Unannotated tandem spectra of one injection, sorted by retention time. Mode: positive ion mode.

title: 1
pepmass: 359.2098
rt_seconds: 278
mz_array: [121.071, 131.059, 133.074, 136.034, 147.054, 201.022, 339.150, 357.144, 357.187, 359.209]
intensity_array: [91, 86, 114, 133, 82, 86, 133, 112, 125, 1000]

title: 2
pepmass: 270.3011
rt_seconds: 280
mz_array: [105.039, 117.041, 129.042, 131.059, 145.075, 157.077, 184.185, 186.200, 187.206, 270.301]
intensity_array: [28, 40, 30, 51, 28, 24, 24, 312, 38, 1000]

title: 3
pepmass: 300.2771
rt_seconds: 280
mz_array: [93.038, 95.054, 252.253, 256.058, 257.112, 264.255, 265.257, 282.266, 283.268, 284.055]
intensity_array: [96, 113, 393, 404, 126, 346, 88, 1000, 193, 273]

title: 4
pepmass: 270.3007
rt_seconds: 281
mz_array: [102.095, 129.042, 131.057, 145.075, 155.059, 171.095, 184.186, 186.200, 187.204, 270.301]
intensity_array: [15, 19, 48, 18, 17, 26, 21, 292, 27, 1000]

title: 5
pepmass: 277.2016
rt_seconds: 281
mz_array: [79.019, 91.021, 93.037, 105.040, 107.055, 119.057, 133.073, 135.090, 145.075, 147.091]
intensity_array: [297, 562, 1000, 601, 625, 576, 587, 317, 322, 297]

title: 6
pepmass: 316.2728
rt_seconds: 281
mz_array: [95.053, 117.039, 131.057, 133.074, 159.094, 207.013, 225.025, 226.024, 255.217, 299.047]
intensity_array: [309, 230, 263, 223, 223, 298, 1000, 285, 248, 236]

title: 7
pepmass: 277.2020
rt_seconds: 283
mz_array: [91.021, 93.037, 105.039, 107.055, 119.057, 121.072, 131.058, 133.075, 145.076, 147.091]
intensity_array: [872, 814, 957, 533, 1000, 512, 926, 740, 399, 606]

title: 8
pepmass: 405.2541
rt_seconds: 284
mz_array: [105.040, 149.081, 307.177, 335.176, 339.151, 357.166, 363.206, 364.210, 403.325, 405.254]
intensity_array: [58, 47, 24, 19, 76, 37, 161, 34, 50, 1000]

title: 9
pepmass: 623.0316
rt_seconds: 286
mz_array: [322.224, 393.963, 413.970, 415.966, 455.983, 475.990, 477.986, 540.004, 558.016, 623.032]
intensity_array: [503, 150, 100, 101, 147, 161, 295, 832, 284, 1000]

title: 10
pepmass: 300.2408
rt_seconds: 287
mz_array: [93.037, 95.053, 117.040, 121.073, 131.058, 135.089, 145.076, 219.192, 236.220, 254.232]
intensity_array: [378, 348, 342, 562, 314, 420, 312, 333, 585, 1000]

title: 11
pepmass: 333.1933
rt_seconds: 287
mz_array: [91.021, 93.036, 105.038, 119.057, 131.059, 135.055, 143.062, 250.077, 315.153, 333.193]
intensity_array: [156, 259, 232, 159, 273, 174, 174, 208, 582, 1000]

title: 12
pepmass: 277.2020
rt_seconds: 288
mz_array: [79.019, 91.021, 93.037, 95.053, 105.039, 107.055, 119.056, 133.074, 145.075, 147.090]
intensity_array: [529, 777, 1000, 262, 665, 455, 677, 530, 285, 525]

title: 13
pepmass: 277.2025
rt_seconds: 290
mz_array: [79.019, 91.021, 93.036, 95.053, 105.038, 107.054, 119.056, 133.075, 147.091, 161.109]
intensity_array: [369, 1000, 688, 349, 595, 402, 492, 370, 365, 275]

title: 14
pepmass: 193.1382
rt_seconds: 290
mz_array: [81.036, 91.022, 95.017, 95.053, 107.055, 109.035, 109.071, 119.055, 133.073, 137.067]
intensity_array: [135, 140, 314, 214, 210, 1000, 184, 263, 194, 146]

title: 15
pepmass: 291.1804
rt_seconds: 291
mz_array: [79.019, 91.021, 93.036, 105.039, 107.056, 117.040, 119.057, 131.058, 145.074, 291.177]
intensity_array: [429, 1000, 424, 512, 347, 332, 639, 374, 309, 336]

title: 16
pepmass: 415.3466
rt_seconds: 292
mz_array: [70.028, 115.057, 116.041, 133.071, 158.067, 175.096, 354.292, 396.314, 413.341, 415.345]
intensity_array: [258, 1000, 456, 117, 308, 278, 210, 118, 715, 97]

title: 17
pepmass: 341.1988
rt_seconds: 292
mz_array: [91.020, 117.041, 131.057, 145.077, 146.072, 147.081, 192.083, 301.205, 324.222, 341.198]
intensity_array: [417, 617, 587, 385, 544, 598, 1000, 456, 692, 823]

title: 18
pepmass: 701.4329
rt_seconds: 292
mz_array: [223.151, 337.159, 351.175, 365.196, 383.130, 413.216, 675.380, 693.392, 699.430, 701.433]
intensity_array: [237, 252, 126, 133, 227, 147, 171, 271, 178, 1000]

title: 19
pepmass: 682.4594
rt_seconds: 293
mz_array: [123.052, 155.083, 183.117, 193.066, 223.151, 224.155, 251.111, 263.186, 269.124, 333.196]
intensity_array: [144, 202, 213, 135, 1000, 153, 158, 246, 132, 136]

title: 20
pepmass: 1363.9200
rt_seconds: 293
mz_array: [223.151, 263.186, 269.125, 333.195, 391.240, 587.394, 605.405, 655.443, 673.454, 674.457]
intensity_array: [638, 222, 246, 178, 179, 235, 242, 312, 1000, 390]

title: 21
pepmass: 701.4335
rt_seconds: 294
mz_array: [223.152, 337.157, 365.196, 377.192, 383.130, 413.214, 675.380, 693.392, 699.432, 701.433]
intensity_array: [261, 208, 145, 158, 244, 147, 159, 263, 303, 1000]

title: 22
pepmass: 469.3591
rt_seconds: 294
mz_array: [82.030, 114.062, 127.059, 142.060, 143.064, 409.336, 410.339, 411.342, 469.359]
intensity_array: [24, 240, 29, 1000, 85, 721, 216, 28, 331]

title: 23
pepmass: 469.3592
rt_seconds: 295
mz_array: [82.031, 114.062, 115.065, 127.059, 142.060, 143.064, 409.336, 410.339, 411.342, 469.359]
intensity_array: [44, 299, 21, 31, 1000, 93, 701, 204, 31, 272]

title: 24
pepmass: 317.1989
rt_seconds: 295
mz_array: [105.039, 117.041, 129.041, 131.058, 141.044, 143.059, 145.076, 155.062, 157.077, 183.095]
intensity_array: [394, 492, 523, 658, 402, 1000, 359, 374, 381, 411]

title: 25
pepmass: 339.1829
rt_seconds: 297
mz_array: [79.018, 91.021, 93.036, 105.038, 107.054, 131.058, 145.077, 146.070, 175.114, 337.165]
intensity_array: [549, 837, 768, 567, 558, 1000, 684, 906, 561, 633]

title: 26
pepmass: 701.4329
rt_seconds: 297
mz_array: [183.117, 223.151, 337.160, 365.196, 369.184, 383.129, 407.270, 693.392, 699.430, 701.432]
intensity_array: [117, 154, 195, 120, 118, 105, 117, 128, 482, 1000]

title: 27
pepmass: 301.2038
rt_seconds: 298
mz_array: [91.021, 105.039, 117.041, 119.056, 131.059, 133.074, 145.076, 159.092, 173.110, 301.203]
intensity_array: [494, 408, 710, 452, 1000, 399, 730, 521, 508, 573]

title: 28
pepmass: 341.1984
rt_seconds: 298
mz_array: [81.035, 95.053, 117.040, 122.068, 131.058, 134.071, 145.076, 146.072, 159.095, 175.113]
intensity_array: [712, 603, 568, 759, 892, 520, 1000, 548, 532, 581]

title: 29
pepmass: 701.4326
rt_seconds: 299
mz_array: [223.151, 337.157, 363.183, 365.198, 369.188, 383.131, 385.224, 693.391, 699.431, 701.431]
intensity_array: [119, 151, 92, 127, 139, 136, 100, 176, 425, 1000]

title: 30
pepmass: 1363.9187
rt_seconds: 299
mz_array: [223.152, 263.187, 267.216, 391.240, 587.393, 605.407, 637.430, 655.449, 673.454, 691.464]
intensity_array: [1000, 608, 297, 296, 412, 544, 340, 378, 554, 735]

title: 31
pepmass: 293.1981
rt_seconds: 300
mz_array: [79.019, 91.021, 93.037, 95.053, 105.039, 131.058, 135.053, 151.087, 161.072, 177.105]
intensity_array: [184, 219, 202, 187, 191, 265, 353, 439, 166, 1000]

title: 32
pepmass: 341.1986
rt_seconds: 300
mz_array: [91.022, 107.055, 119.056, 131.058, 134.069, 145.075, 157.075, 159.093, 301.205, 339.184]
intensity_array: [571, 501, 752, 665, 622, 549, 475, 1000, 590, 476]

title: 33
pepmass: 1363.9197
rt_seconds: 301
mz_array: [223.152, 263.184, 269.124, 333.195, 605.404, 637.432, 655.442, 673.453, 674.454, 691.464]
intensity_array: [878, 424, 370, 354, 557, 368, 379, 1000, 350, 308]

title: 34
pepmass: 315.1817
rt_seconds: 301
mz_array: [91.021, 105.039, 117.040, 119.056, 129.042, 131.057, 143.059, 145.076, 183.095, 313.223]
intensity_array: [434, 680, 648, 537, 496, 1000, 469, 579, 432, 835]

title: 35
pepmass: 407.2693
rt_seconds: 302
mz_array: [193.064, 237.167, 276.994, 295.002, 365.137, 365.220, 383.149, 401.165, 405.251, 407.271]
intensity_array: [80, 123, 42, 45, 88, 182, 53, 112, 68, 1000]

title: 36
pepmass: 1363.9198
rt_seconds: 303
mz_array: [223.152, 263.186, 269.124, 333.196, 391.241, 587.394, 605.405, 655.443, 673.453, 674.457]
intensity_array: [535, 297, 257, 210, 196, 236, 267, 293, 1000, 363]

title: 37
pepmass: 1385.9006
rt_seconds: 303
mz_array: [223.150, 655.438, 673.453, 674.458, 695.434, 713.449, 714.455, 895.545, 1383.881, 1385.901]
intensity_array: [10, 7, 11, 7, 17, 44, 14, 7, 21, 1000]

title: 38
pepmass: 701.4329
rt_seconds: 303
mz_array: [183.117, 223.151, 337.158, 365.198, 369.187, 383.129, 413.212, 675.381, 693.392, 701.432]
intensity_array: [156, 214, 342, 137, 156, 252, 239, 111, 296, 1000]

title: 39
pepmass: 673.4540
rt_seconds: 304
mz_array: [123.053, 151.087, 155.082, 165.105, 183.117, 223.152, 224.154, 251.111, 263.187, 269.125]
intensity_array: [179, 151, 204, 157, 375, 1000, 172, 154, 312, 161]

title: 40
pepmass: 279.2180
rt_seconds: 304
mz_array: [67.017, 81.035, 93.037, 95.053, 105.039, 107.055, 109.071, 121.073, 131.058, 135.090]
intensity_array: [290, 770, 267, 1000, 91, 168, 286, 111, 194, 122]

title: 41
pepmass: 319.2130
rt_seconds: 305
mz_array: [91.021, 105.039, 119.056, 129.042, 131.058, 133.074, 143.060, 145.073, 147.054, 159.092]
intensity_array: [495, 1000, 619, 567, 501, 441, 539, 520, 441, 494]

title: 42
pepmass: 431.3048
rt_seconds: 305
mz_array: [106.019, 116.005, 145.035, 149.082, 163.048, 233.209, 251.220, 280.250, 326.257, 413.294]
intensity_array: [416, 149, 1000, 165, 156, 129, 170, 283, 88, 87]

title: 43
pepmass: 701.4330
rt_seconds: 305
mz_array: [223.153, 335.181, 337.163, 342.327, 396.219, 643.367, 661.388, 693.396, 699.419, 701.434]
intensity_array: [176, 335, 166, 187, 195, 223, 162, 163, 224, 1000]

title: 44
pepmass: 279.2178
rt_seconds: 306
mz_array: [67.017, 79.019, 81.035, 93.037, 95.053, 107.055, 109.071, 121.072, 131.058, 133.074]
intensity_array: [337, 219, 903, 288, 1000, 257, 361, 185, 193, 174]

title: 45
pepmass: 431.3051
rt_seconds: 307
mz_array: [105.038, 106.019, 145.035, 149.083, 150.027, 163.047, 389.224, 403.288, 404.288, 429.378]
intensity_array: [203, 245, 421, 302, 222, 128, 261, 1000, 286, 124]

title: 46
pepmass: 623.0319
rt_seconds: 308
mz_array: [331.943, 393.963, 415.966, 455.982, 475.990, 477.986, 540.004, 541.005, 558.015, 623.032]
intensity_array: [82, 161, 88, 135, 155, 262, 783, 87, 249, 1000]

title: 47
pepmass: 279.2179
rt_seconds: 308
mz_array: [67.017, 81.035, 91.021, 93.037, 95.053, 107.056, 109.070, 121.072, 131.058, 135.090]
intensity_array: [378, 889, 302, 514, 1000, 781, 398, 597, 310, 463]

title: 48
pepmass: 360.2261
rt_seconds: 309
mz_array: [82.031, 91.021, 93.037, 105.039, 131.059, 140.026, 152.028, 166.045, 328.198, 360.227]
intensity_array: [194, 289, 201, 305, 225, 278, 286, 360, 321, 1000]

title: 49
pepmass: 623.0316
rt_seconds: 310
mz_array: [331.943, 393.963, 413.970, 415.966, 455.984, 475.990, 477.985, 540.004, 558.015, 623.032]
intensity_array: [95, 172, 97, 125, 141, 189, 307, 874, 254, 1000]

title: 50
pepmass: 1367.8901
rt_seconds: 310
mz_array: [223.150, 263.184, 495.330, 667.435, 673.449, 695.430, 1365.893, 1367.891]
intensity_array: [9, 6, 5, 5, 11, 12, 6, 1000]

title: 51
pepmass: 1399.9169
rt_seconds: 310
mz_array: [223.152, 695.435, 713.450, 727.463, 728.475, 1396.897, 1397.898, 1399.917]
intensity_array: [10, 10, 7, 17, 7, 10, 13, 1000]

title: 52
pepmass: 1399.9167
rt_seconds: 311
mz_array: [223.150, 513.336, 695.437, 709.450, 713.445, 727.466, 728.464, 1396.895, 1397.901, 1399.917]
intensity_array: [7, 7, 16, 7, 7, 24, 12, 7, 17, 1000]

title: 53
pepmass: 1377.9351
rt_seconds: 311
mz_array: [223.151, 263.185, 269.125, 333.197, 587.394, 605.405, 619.422, 637.431, 705.481, 706.485]
intensity_array: [1000, 352, 243, 228, 359, 299, 234, 290, 508, 228]

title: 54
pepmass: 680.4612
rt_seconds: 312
mz_array: [107.056, 155.083, 165.106, 183.115, 223.153, 263.185, 269.121, 305.197, 351.178, 369.187]
intensity_array: [247, 384, 229, 252, 1000, 293, 212, 252, 209, 221]

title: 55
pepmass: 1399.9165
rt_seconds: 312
mz_array: [223.152, 709.453, 713.447, 714.453, 727.461, 909.564, 1395.887, 1396.888, 1397.904, 1399.918]
intensity_array: [16, 25, 33, 12, 9, 10, 21, 26, 51, 1000]

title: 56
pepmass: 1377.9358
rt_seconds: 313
mz_array: [183.117, 223.151, 263.186, 391.241, 587.393, 605.405, 619.420, 637.432, 673.452, 705.483]
intensity_array: [234, 1000, 364, 210, 289, 258, 247, 209, 329, 338]

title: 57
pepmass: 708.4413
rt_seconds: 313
mz_array: [183.116, 223.151, 337.160, 351.177, 361.227, 395.201, 413.218, 415.240, 693.396, 708.439]
intensity_array: [213, 254, 330, 171, 120, 123, 225, 221, 146, 1000]

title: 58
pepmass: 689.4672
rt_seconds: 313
mz_array: [123.052, 155.082, 223.151, 251.111, 263.186, 337.160, 347.186, 351.176, 375.206, 377.222]
intensity_array: [159, 158, 1000, 175, 364, 158, 231, 162, 174, 351]

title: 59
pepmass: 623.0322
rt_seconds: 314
mz_array: [393.963, 413.970, 415.966, 455.983, 475.990, 477.985, 540.004, 541.006, 558.015, 623.032]
intensity_array: [166, 95, 95, 133, 154, 313, 834, 95, 255, 1000]

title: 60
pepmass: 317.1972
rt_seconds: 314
mz_array: [81.036, 91.022, 93.038, 105.039, 119.055, 131.060, 133.073, 145.075, 173.111, 317.197]
intensity_array: [92, 72, 83, 101, 105, 108, 85, 99, 83, 1000]

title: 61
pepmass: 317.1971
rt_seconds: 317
mz_array: [91.021, 93.036, 95.053, 105.040, 107.055, 131.058, 145.076, 149.071, 259.108, 317.196]
intensity_array: [390, 265, 283, 335, 330, 327, 385, 235, 331, 1000]

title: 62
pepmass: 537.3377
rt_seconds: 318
mz_array: [153.028, 193.064, 199.074, 243.114, 317.199, 323.135, 324.140, 535.352, 535.388, 537.338]
intensity_array: [17, 11, 8, 9, 14, 175, 30, 9, 9, 1000]

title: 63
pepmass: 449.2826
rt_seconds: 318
mz_array: [127.007, 156.051, 337.152, 351.171, 369.188, 446.251, 446.378, 447.268, 447.383, 449.282]
intensity_array: [8, 9, 17, 11, 14, 7, 127, 10, 48, 1000]

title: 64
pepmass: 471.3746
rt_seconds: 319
mz_array: [84.047, 111.061, 116.078, 129.075, 144.076, 300.277, 393.337, 411.351, 412.354, 471.375]
intensity_array: [223, 329, 256, 317, 186, 125, 76, 1000, 304, 295]

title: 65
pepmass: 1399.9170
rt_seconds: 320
mz_array: [223.151, 513.335, 695.438, 696.442, 727.460, 728.468, 1395.882, 1396.885, 1397.894, 1399.917]
intensity_array: [10, 6, 19, 7, 31, 12, 7, 15, 22, 1000]

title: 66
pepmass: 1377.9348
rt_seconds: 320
mz_array: [223.152, 263.185, 269.124, 569.383, 587.394, 605.405, 619.421, 637.432, 705.481, 706.483]
intensity_array: [1000, 516, 268, 262, 443, 374, 274, 350, 783, 299]

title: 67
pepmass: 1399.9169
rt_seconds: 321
mz_array: [223.151, 695.439, 709.454, 713.451, 727.465, 728.468, 1395.881, 1396.894, 1397.901, 1399.918]
intensity_array: [6, 14, 8, 12, 32, 11, 11, 22, 30, 1000]

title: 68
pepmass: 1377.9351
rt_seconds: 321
mz_array: [183.117, 223.152, 263.186, 333.196, 587.395, 605.407, 619.419, 637.429, 673.451, 705.481]
intensity_array: [280, 1000, 516, 296, 405, 320, 300, 292, 465, 496]

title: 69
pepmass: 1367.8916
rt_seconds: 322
mz_array: [677.425, 678.430, 692.432, 692.933, 713.448, 714.448, 877.538, 1365.876, 1367.891]
intensity_array: [23, 8, 6, 5, 23, 10, 6, 7, 1000]

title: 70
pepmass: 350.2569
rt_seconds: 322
mz_array: [79.020, 105.039, 129.045, 131.057, 133.071, 143.057, 191.088, 231.119, 327.169, 350.257]
intensity_array: [12, 22, 14, 19, 12, 12, 13, 12, 14, 1000]

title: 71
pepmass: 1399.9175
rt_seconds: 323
mz_array: [513.336, 709.450, 710.459, 713.446, 714.447, 909.566, 1395.889, 1396.887, 1397.899, 1399.916]
intensity_array: [8, 19, 7, 32, 14, 6, 11, 32, 26, 1000]

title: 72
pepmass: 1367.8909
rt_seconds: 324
mz_array: [495.320, 677.424, 678.425, 713.440, 714.450, 877.533, 1365.879, 1367.890]
intensity_array: [7, 21, 8, 23, 10, 6, 11, 1000]

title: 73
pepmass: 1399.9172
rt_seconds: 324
mz_array: [495.324, 709.456, 710.458, 713.450, 714.455, 909.572, 1395.881, 1396.886, 1397.899, 1399.917]
intensity_array: [7, 18, 7, 44, 10, 10, 32, 54, 84, 1000]

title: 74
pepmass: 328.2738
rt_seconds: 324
mz_array: [135.089, 198.071, 239.220, 254.139, 255.142, 280.157, 282.265, 295.180, 310.205, 311.208]
intensity_array: [41, 90, 42, 152, 43, 67, 41, 178, 1000, 201]

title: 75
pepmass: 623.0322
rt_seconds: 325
mz_array: [393.963, 413.970, 415.966, 455.982, 475.990, 477.985, 540.004, 541.006, 558.015, 623.032]
intensity_array: [160, 97, 118, 154, 174, 329, 810, 80, 269, 1000]

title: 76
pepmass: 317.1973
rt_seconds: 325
mz_array: [91.021, 105.038, 117.040, 119.057, 131.060, 133.074, 145.074, 147.054, 161.109, 317.197]
intensity_array: [240, 316, 269, 265, 230, 278, 248, 160, 199, 1000]

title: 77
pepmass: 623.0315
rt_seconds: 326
mz_array: [393.964, 413.969, 415.967, 455.983, 475.989, 477.985, 540.004, 541.008, 558.016, 623.032]
intensity_array: [155, 90, 101, 119, 147, 275, 778, 88, 257, 1000]

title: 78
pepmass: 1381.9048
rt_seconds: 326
mz_array: [223.153, 263.189, 391.242, 605.404, 673.455, 674.454, 677.431, 727.466, 1379.870, 1381.906]
intensity_array: [30, 38, 16, 24, 28, 26, 26, 24, 22, 1000]

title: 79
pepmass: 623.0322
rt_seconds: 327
mz_array: [331.943, 393.963, 413.971, 415.966, 455.982, 475.989, 477.986, 540.004, 558.016, 623.032]
intensity_array: [108, 208, 131, 121, 170, 201, 314, 857, 313, 1000]

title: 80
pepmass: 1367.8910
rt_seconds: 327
mz_array: [123.052, 385.168, 565.239, 588.413, 677.424, 713.445, 747.364, 1365.773, 1365.893, 1367.891]
intensity_array: [6, 8, 7, 7, 7, 9, 7, 8, 17, 1000]

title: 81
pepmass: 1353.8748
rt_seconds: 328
mz_array: [165.107, 223.152, 263.186, 333.195, 373.229, 405.257, 569.384, 1350.928, 1351.852, 1353.876]
intensity_array: [27, 44, 66, 24, 29, 25, 26, 23, 28, 1000]

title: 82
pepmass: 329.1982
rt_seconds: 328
mz_array: [76.004, 91.024, 93.037, 95.053, 107.055, 121.071, 163.125, 219.193, 310.204, 311.206]
intensity_array: [229, 227, 200, 342, 282, 340, 292, 518, 1000, 296]

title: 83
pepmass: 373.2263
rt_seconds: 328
mz_array: [105.039, 137.019, 275.145, 291.141, 324.312, 331.176, 332.179, 356.316, 371.263, 373.228]
intensity_array: [22, 28, 25, 28, 21, 190, 30, 19, 24, 1000]

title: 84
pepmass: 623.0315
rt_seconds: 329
mz_array: [393.964, 413.971, 415.966, 455.983, 475.990, 477.984, 540.004, 541.007, 558.016, 623.032]
intensity_array: [166, 113, 90, 132, 160, 272, 805, 87, 247, 1000]

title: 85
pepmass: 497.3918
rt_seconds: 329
mz_array: [114.061, 128.043, 133.058, 142.060, 143.063, 409.338, 437.368, 438.371, 482.396, 497.392]
intensity_array: [223, 45, 41, 1000, 83, 67, 718, 224, 44, 375]

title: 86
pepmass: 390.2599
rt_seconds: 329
mz_array: [97.069, 107.981, 109.978, 121.074, 135.091, 136.048, 265.237, 372.248, 388.302, 390.257]
intensity_array: [29, 1000, 47, 36, 29, 114, 37, 41, 71, 111]

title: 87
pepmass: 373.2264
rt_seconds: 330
mz_array: [105.042, 133.074, 267.273, 285.997, 298.050, 305.047, 306.064, 331.179, 371.266, 373.226]
intensity_array: [34, 39, 34, 35, 33, 32, 49, 171, 87, 1000]

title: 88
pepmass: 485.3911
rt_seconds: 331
mz_array: [98.065, 125.079, 130.096, 143.092, 158.093, 300.278, 407.357, 425.368, 426.370, 485.390]
intensity_array: [214, 296, 287, 266, 160, 102, 68, 1000, 348, 281]

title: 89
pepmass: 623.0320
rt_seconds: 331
mz_array: [393.963, 413.971, 415.967, 455.983, 475.989, 477.985, 540.004, 541.007, 558.015, 623.032]
intensity_array: [164, 105, 108, 151, 174, 307, 795, 85, 244, 1000]

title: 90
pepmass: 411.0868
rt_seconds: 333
mz_array: [214.014, 223.021, 224.012, 225.028, 227.022, 232.026, 299.051, 301.049, 358.971, 411.087]
intensity_array: [21, 62, 33, 49, 37, 21, 20, 17, 20, 1000]

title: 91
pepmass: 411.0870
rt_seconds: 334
mz_array: [223.019, 223.045, 224.015, 225.026, 226.029, 227.023, 232.025, 301.046, 315.030, 411.086]
intensity_array: [99, 31, 60, 84, 32, 67, 28, 41, 26, 1000]

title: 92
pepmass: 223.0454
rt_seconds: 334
mz_array: [73.010, 150.999, 169.012, 190.980, 191.981, 207.013, 208.014, 208.992, 209.993, 210.992]
intensity_array: [78, 85, 108, 773, 89, 908, 119, 1000, 161, 75]

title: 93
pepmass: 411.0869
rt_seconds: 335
mz_array: [97.034, 101.041, 102.022, 105.040, 109.071, 282.267, 340.206, 380.269, 383.316, 411.086]
intensity_array: [66, 75, 73, 53, 59, 69, 63, 56, 178, 1000]

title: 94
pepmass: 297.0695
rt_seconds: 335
mz_array: [73.011, 95.052, 225.027, 248.971, 265.004, 266.985, 281.036, 283.018, 284.020, 285.015]
intensity_array: [216, 281, 391, 223, 439, 885, 441, 1000, 249, 232]

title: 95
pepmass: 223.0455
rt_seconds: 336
mz_array: [81.036, 132.987, 169.012, 190.980, 191.980, 192.977, 207.012, 208.015, 208.992, 209.996]
intensity_array: [72, 115, 87, 731, 86, 83, 839, 181, 1000, 110]

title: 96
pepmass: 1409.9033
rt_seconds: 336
mz_array: [183.113, 223.149, 263.190, 389.236, 695.442, 709.444, 727.468, 755.459, 1407.918, 1409.902]
intensity_array: [16, 16, 11, 12, 16, 24, 26, 15, 321, 1000]

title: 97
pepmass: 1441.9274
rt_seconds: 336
mz_array: [695.443, 696.442, 709.453, 755.464, 769.479, 770.476, 1437.925, 1438.905, 1439.913, 1441.927]
intensity_array: [21, 9, 12, 15, 44, 23, 7, 11, 14, 1000]

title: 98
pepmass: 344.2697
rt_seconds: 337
mz_array: [81.034, 91.021, 93.037, 95.052, 105.039, 107.055, 117.041, 119.056, 129.043, 135.090]
intensity_array: [129, 1000, 176, 189, 230, 267, 230, 317, 178, 155]

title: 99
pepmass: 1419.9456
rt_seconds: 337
mz_array: [223.152, 263.185, 267.217, 269.124, 555.367, 587.394, 605.405, 637.433, 747.489, 1415.940]
intensity_array: [1000, 789, 377, 329, 280, 480, 528, 333, 454, 340]

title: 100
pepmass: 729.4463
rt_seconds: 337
mz_array: [129.028, 183.116, 223.153, 337.158, 383.128, 681.428, 682.432, 711.406, 727.461, 729.447]
intensity_array: [97, 126, 173, 100, 187, 259, 123, 119, 541, 1000]

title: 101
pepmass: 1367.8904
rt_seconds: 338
mz_array: [183.115, 223.150, 263.184, 269.129, 495.326, 695.429, 1365.877, 1366.036, 1367.890]
intensity_array: [7, 17, 5, 5, 5, 10, 24, 6, 1000]

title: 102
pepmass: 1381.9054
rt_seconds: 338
mz_array: [205.136, 223.147, 263.186, 677.422, 695.438, 727.468, 1379.895, 1381.905]
intensity_array: [6, 6, 6, 15, 8, 10, 19, 1000]

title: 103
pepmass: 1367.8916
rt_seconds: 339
mz_array: [223.151, 263.186, 277.201, 373.236, 588.395, 620.427, 1083.652, 1364.890, 1365.878, 1367.891]
intensity_array: [12, 12, 7, 6, 7, 7, 6, 7, 34, 1000]

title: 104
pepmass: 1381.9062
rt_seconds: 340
mz_array: [223.153, 344.173, 677.426, 678.430, 695.430, 727.462, 728.473, 891.550, 1379.889, 1381.906]
intensity_array: [7, 12, 26, 10, 9, 20, 6, 6, 9, 1000]

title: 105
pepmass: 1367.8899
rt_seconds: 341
mz_array: [695.433, 1365.878, 1367.890]
intensity_array: [10, 7, 1000]

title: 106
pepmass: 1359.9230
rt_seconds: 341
mz_array: [183.117, 223.151, 263.186, 269.123, 587.393, 605.404, 619.422, 637.431, 655.441, 687.469]
intensity_array: [323, 1000, 678, 393, 458, 362, 289, 376, 293, 633]

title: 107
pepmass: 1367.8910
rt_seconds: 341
mz_array: [223.151, 495.327, 695.433, 1141.685, 1365.866, 1367.891]
intensity_array: [6, 7, 10, 5, 7, 1000]

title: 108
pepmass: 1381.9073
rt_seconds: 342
mz_array: [223.151, 344.174, 677.424, 678.434, 709.459, 727.465, 728.469, 1379.885, 1381.907]
intensity_array: [5, 12, 19, 6, 7, 21, 9, 8, 1000]

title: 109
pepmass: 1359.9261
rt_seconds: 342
mz_array: [223.151, 263.186, 269.124, 333.195, 373.229, 587.394, 605.406, 619.422, 687.470, 705.480]
intensity_array: [1000, 725, 609, 340, 346, 688, 323, 416, 325, 585]

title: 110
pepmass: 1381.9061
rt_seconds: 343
mz_array: [677.424, 678.430, 699.438, 699.936, 727.463, 728.467, 891.549, 1381.906]
intensity_array: [36, 11, 8, 7, 27, 11, 5, 1000]

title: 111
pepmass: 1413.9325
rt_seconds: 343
mz_array: [513.337, 709.453, 710.455, 727.464, 728.460, 729.474, 1409.895, 1410.901, 1411.917, 1413.931]
intensity_array: [7, 30, 9, 49, 10, 6, 24, 38, 42, 1000]

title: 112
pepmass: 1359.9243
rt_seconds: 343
mz_array: [223.151, 263.186, 269.124, 333.195, 373.230, 555.367, 587.394, 605.404, 619.421, 705.481]
intensity_array: [1000, 758, 639, 349, 342, 346, 664, 335, 497, 514]

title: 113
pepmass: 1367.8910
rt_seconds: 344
mz_array: [223.151, 692.427, 692.928, 695.433, 699.435, 699.940, 1365.885, 1367.890]
intensity_array: [12, 6, 7, 7, 10, 11, 14, 1000]

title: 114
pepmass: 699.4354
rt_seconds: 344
mz_array: [183.116, 223.151, 256.137, 282.154, 337.159, 347.188, 383.130, 696.377, 697.383, 699.433]
intensity_array: [131, 175, 87, 115, 232, 185, 82, 315, 102, 1000]

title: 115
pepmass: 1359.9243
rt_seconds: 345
mz_array: [223.151, 263.185, 269.123, 333.196, 373.228, 569.379, 587.395, 605.407, 619.422, 637.431]
intensity_array: [1000, 527, 420, 272, 253, 241, 580, 344, 469, 321]

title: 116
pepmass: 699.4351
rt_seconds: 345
mz_array: [183.117, 223.153, 256.134, 337.156, 375.243, 383.131, 385.284, 696.376, 697.410, 699.436]
intensity_array: [235, 246, 115, 116, 150, 120, 201, 484, 166, 1000]

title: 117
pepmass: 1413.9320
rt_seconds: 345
mz_array: [727.461, 1409.904, 1410.903, 1411.916, 1413.929]
intensity_array: [31, 218, 406, 1000, 701]

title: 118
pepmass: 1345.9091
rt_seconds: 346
mz_array: [223.152, 263.185, 269.123, 333.195, 391.241, 587.393, 605.404, 619.421, 637.432, 655.443]
intensity_array: [1000, 540, 424, 306, 257, 453, 387, 266, 331, 522]

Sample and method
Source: Rivulariaceae (cyanobacteria)
Instrument: maXis
Preparation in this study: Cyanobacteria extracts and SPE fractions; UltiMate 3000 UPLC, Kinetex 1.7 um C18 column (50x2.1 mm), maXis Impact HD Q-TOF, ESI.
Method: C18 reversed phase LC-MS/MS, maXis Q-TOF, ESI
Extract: crude extract
Title: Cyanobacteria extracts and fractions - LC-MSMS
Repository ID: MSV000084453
